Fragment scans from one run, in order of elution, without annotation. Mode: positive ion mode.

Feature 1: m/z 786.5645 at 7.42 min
MZ <- c(60.0443, 60.0742, 102.0909, 245.2246, 485.2866, 508.9678, 575.5045)
rel <- c(100, 5, 49, 20, 4, 10, 6)

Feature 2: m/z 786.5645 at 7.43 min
MZ <- c(60.0428, 102.0722, 102.0900, 102.1262, 113.0235, 211.0609, 211.0856, 211.1131, 211.1298, 313.2722, 504.3575, 575.4935, 575.6086)
rel <- c(90, 18, 100, 5, 25, 82, 18, 6, 6, 13, 26, 91, 6)

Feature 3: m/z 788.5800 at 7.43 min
MZ <- c(60.0441, 88.0778, 101.0685, 102.0909, 725.2461, 788.5846)
rel <- c(35, 5, 7, 100, 4, 12)

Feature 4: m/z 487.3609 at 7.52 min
MZ <- c(176.0940, 176.1308, 176.1452, 186.2192, 366.6515, 484.2686, 487.3641)
rel <- c(16, 1, 1, 2, 7, 5, 100)

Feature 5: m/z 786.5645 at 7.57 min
MZ <- c(60.0432, 196.9852, 314.2760, 314.3576, 446.0493, 446.0818, 515.8313)
rel <- c(100, 5, 64, 4, 45, 7, 30)

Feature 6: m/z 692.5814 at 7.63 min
MZ <- c(60.0441, 102.0740, 102.0914, 127.1128, 155.1046)
rel <- c(100, 6, 18, 4, 16)

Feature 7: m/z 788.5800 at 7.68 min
MZ <- c(60.0437, 61.0459, 101.0693, 729.4572)
rel <- c(100, 5, 13, 10)

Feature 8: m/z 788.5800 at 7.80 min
MZ <- c(60.0439, 60.0760, 101.0719, 102.0913, 128.0813, 207.1130, 223.0647, 283.2043, 325.2324, 355.0597, 469.1925)
rel <- c(100, 5, 32, 49, 13, 6, 22, 5, 7, 12, 4)

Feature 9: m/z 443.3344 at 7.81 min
MZ <- c(55.9212, 60.0445, 443.3384)
rel <- c(18, 16, 100)

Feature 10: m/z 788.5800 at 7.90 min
MZ <- c(60.0432, 101.0705, 102.0910, 106.9878, 292.8077, 575.5023, 788.5829)
rel <- c(48, 5, 100, 5, 9, 5, 46)

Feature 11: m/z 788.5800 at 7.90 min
MZ <- c(60.0438, 60.0714, 60.8936, 102.0909, 241.1577, 373.0977, 605.0460, 672.3907)
rel <- c(100, 4, 5, 79, 4, 5, 5, 7)

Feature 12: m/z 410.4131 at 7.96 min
MZ <- c(135.9174, 186.2200, 187.2254, 187.8666, 187.8913, 277.0135)
rel <- c(8, 100, 64, 5, 6, 9)

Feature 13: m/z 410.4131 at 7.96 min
MZ <- c(42.0409, 57.0697, 109.8445, 131.1618, 132.1635, 153.9222, 186.2205, 187.0992, 187.2248)
rel <- c(20, 16, 5, 30, 5, 9, 100, 7, 57)

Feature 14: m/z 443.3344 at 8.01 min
MZ <- c(443.3338, 443.4115, 443.4624, 443.5206, 443.7037)
rel <- c(100, 2, 2, 5, 6)

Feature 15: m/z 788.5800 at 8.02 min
MZ <- c(60.0443, 88.0736, 101.0692, 102.0907, 453.3024)
rel <- c(100, 5, 10, 88, 10)

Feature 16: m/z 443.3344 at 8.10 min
MZ <- c(185.7617, 443.3292)
rel <- c(7, 100)

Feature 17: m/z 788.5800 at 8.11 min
MZ <- c(60.0441, 60.0831, 87.0452, 101.0689, 102.0902, 371.0977, 575.5014)
rel <- c(100, 5, 21, 20, 83, 6, 6)

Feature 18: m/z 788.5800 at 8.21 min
MZ <- c(60.0446, 102.0913, 788.5815)
rel <- c(56, 100, 15)

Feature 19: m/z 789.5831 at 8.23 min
MZ <- c(60.0438, 102.0913, 102.1225, 103.0948, 129.0645, 789.5849)
rel <- c(35, 100, 5, 21, 7, 23)

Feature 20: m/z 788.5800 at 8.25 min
MZ <- c(60.0443, 102.0912, 788.5854)
rel <- c(57, 100, 12)

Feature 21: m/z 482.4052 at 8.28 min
MZ <- c(177.1141, 283.1748, 283.2514, 421.3549, 465.3757, 468.2938, 482.4089)
rel <- c(19, 100, 5, 7, 8, 19, 72)

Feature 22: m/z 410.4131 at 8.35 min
MZ <- c(45.0331, 186.2214, 187.2256)
rel <- c(20, 35, 100)

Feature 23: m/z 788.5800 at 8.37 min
MZ <- c(60.0438, 101.0689, 102.0913, 788.5828)
rel <- c(31, 4, 100, 16)

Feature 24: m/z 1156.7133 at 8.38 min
MZ <- c(60.0428, 60.0783, 88.0735, 102.0903, 102.1088, 717.1160, 784.9815, 1028.0752, 1035.2933, 1081.1000, 1156.7114)
rel <- c(50, 2, 19, 56, 10, 12, 8, 9, 11, 3, 100)

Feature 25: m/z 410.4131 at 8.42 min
MZ <- c(41.0379, 111.1241, 131.1622, 186.2215, 187.2241)
rel <- c(29, 5, 12, 100, 65)

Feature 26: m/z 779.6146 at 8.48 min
MZ <- c(43.0165, 60.0435, 60.0828, 102.0914, 269.2087, 325.2386, 608.3121)
rel <- c(6, 100, 5, 15, 10, 17, 4)

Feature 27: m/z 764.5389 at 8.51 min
MZ <- c(60.0441, 102.0913, 764.5381)
rel <- c(45, 100, 41)

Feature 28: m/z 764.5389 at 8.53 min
MZ <- c(60.0441, 101.0712, 102.0913, 102.1290, 764.5391)
rel <- c(43, 5, 100, 8, 50)

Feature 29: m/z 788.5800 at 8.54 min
MZ <- c(43.0163, 60.0442, 102.0905, 769.0701, 788.5817)
rel <- c(5, 32, 100, 4, 28)

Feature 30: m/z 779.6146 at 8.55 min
MZ <- c(60.0438, 102.0914, 116.0700, 325.2368, 675.2036, 678.5280, 679.5297, 679.5739, 680.1902, 779.6107)
rel <- c(20, 100, 5, 7, 5, 53, 18, 6, 14, 46)

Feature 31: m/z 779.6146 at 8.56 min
MZ <- c(60.0443, 102.0909, 102.1304, 269.2117, 325.2399, 336.2859, 678.5238)
rel <- c(46, 100, 5, 6, 13, 7, 11)

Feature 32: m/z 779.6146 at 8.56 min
MZ <- c(60.0443, 102.0912, 102.1287, 199.2055, 223.2066, 249.0984, 269.2063, 325.2363, 326.2350)
rel <- c(100, 37, 13, 8, 6, 9, 13, 11, 4)

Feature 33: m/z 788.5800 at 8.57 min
MZ <- c(60.0435, 101.0709, 102.0909, 102.1321, 169.0389, 788.5853)
rel <- c(28, 4, 100, 4, 7, 13)

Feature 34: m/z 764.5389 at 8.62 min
MZ <- c(60.0439, 101.0708, 102.0912, 764.5395)
rel <- c(39, 5, 100, 41)

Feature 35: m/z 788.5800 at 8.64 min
MZ <- c(60.0430, 102.0912, 102.1199, 788.5786)
rel <- c(43, 100, 5, 21)

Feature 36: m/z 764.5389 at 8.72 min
MZ <- c(60.0442, 102.0910, 102.1289, 186.2204, 764.5382)
rel <- c(30, 100, 6, 5, 26)

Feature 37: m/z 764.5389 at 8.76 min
MZ <- c(60.0439, 101.0693, 102.0565, 102.0911, 102.1291, 186.2199, 764.5394)
rel <- c(52, 4, 5, 100, 5, 9, 28)

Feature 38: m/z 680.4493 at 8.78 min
MZ <- c(60.0446, 101.0712, 102.0918, 235.2050)
rel <- c(100, 22, 28, 6)

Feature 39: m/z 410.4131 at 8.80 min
MZ <- c(186.2216, 187.2243, 188.0347, 188.0722, 195.1213)
rel <- c(100, 51, 6, 6, 13)

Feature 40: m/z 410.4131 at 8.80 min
MZ <- c(106.8486, 186.2208, 187.2240, 187.7834)
rel <- c(8, 100, 74, 13)

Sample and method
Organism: Thapsia garganica
Preparation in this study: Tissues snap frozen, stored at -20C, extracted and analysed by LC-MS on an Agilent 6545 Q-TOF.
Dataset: Thapsia Chemical Defense
Keywords: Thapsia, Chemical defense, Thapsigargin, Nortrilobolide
